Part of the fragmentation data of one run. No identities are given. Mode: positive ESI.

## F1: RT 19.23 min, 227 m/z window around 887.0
73.047(63)
81.077(28)
91.063(88)
95.090(35)
109.101(23)
164.930(42)
167.056(66)
167.980(23)
184.074(28)
195.003(34)
198.975(100)
225.043(39)
239.095(46)
285.010(32)
299.062(46)
359.029(28)
769.500(47)
791.482(31)

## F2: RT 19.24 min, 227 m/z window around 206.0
53.039(5)
55.055(20)
57.070(6)
59.050(7)
62.982(18)
65.039(6)
78.999(30)
79.059(7)
81.077(5)
83.093(10)
91.060(7)
95.054(10)
98.988(15)
100.116(100)
101.118(6)
107.051(17)
149.024(6)
181.086(5)

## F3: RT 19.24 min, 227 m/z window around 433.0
55.055(100)
57.070(16)
67.054(11)
69.070(9)
81.077(13)
82.073(11)
83.057(10)
83.093(30)
95.090(9)
98.988(35)
100.079(11)
100.116(88)
107.051(23)
111.044(16)
149.060(10)
182.154(16)
210.149(21)
227.176(11)

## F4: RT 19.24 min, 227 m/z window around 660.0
55.055(48)
57.070(39)
67.054(30)
69.070(40)
71.086(17)
81.077(34)
83.093(37)
93.074(14)
95.090(35)
100.116(100)
109.101(14)
182.154(52)
209.165(20)
210.149(32)
575.504(60)
576.508(24)
577.519(59)
578.523(23)

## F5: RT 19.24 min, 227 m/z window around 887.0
73.047(81)
81.077(30)
91.063(100)
95.090(39)
109.101(24)
164.930(41)
167.056(75)
167.980(28)
184.074(29)
195.003(31)
198.975(93)
225.043(43)
239.095(56)
285.010(36)
299.062(53)
359.029(36)
769.500(50)
791.482(31)

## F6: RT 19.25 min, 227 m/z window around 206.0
53.039(6)
55.055(21)
57.070(5)
59.050(7)
62.982(18)
65.039(5)
78.999(30)
79.059(6)
81.077(6)
83.093(8)
91.060(7)
95.054(10)
98.988(14)
100.116(100)
101.118(7)
107.051(17)
149.024(5)
181.086(5)

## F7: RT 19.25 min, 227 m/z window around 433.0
55.055(100)
57.070(17)
67.054(11)
69.070(9)
81.077(10)
82.073(12)
83.057(10)
83.093(31)
98.988(35)
100.079(11)
100.116(82)
107.051(24)
111.044(14)
149.060(9)
182.154(17)
210.149(20)
227.176(9)
343.307(10)

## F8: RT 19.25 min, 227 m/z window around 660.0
55.055(37)
57.070(33)
67.054(25)
69.070(33)
71.086(16)
81.077(29)
83.093(34)
95.090(31)
100.116(100)
109.101(15)
182.154(50)
209.165(21)
210.149(33)
553.460(14)
575.504(56)
576.508(23)
577.520(67)
578.523(25)

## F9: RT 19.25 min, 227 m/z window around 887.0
73.047(69)
81.077(24)
91.063(100)
95.090(32)
164.930(36)
167.056(73)
167.980(25)
184.074(27)
195.003(22)
198.975(74)
225.043(43)
239.095(53)
285.010(37)
299.062(54)
355.071(23)
359.029(35)
769.500(42)
791.482(26)

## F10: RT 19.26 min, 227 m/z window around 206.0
53.039(6)
55.055(20)
57.070(6)
59.050(8)
62.982(22)
65.039(6)
67.054(6)
78.999(32)
79.059(6)
83.093(10)
91.060(8)
95.054(11)
98.988(15)
100.116(100)
101.118(6)
107.051(16)
149.024(5)
181.086(6)

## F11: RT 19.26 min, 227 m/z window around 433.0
55.055(100)
57.070(16)
67.054(12)
69.070(9)
81.077(11)
82.073(12)
83.057(11)
83.093(35)
95.090(10)
98.988(36)
100.079(10)
100.116(86)
107.051(24)
111.044(14)
149.060(11)
182.154(17)
210.149(24)
227.176(10)

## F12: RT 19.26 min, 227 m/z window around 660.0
55.055(38)
57.070(33)
67.054(25)
69.070(31)
71.086(15)
81.077(28)
83.093(33)
95.090(32)
100.116(100)
109.101(13)
182.154(50)
209.165(20)
210.149(33)
553.460(13)
575.504(42)
576.508(15)
577.519(59)
578.523(22)

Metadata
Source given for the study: Air samples (PM2.5)
Mass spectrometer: Q Exactive HF-X
Preparation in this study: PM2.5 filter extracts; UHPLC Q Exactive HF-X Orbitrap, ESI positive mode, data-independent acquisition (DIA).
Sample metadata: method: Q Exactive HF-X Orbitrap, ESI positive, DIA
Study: MCOH LC-Orbitrap HRMS ESI+ POC Dataset
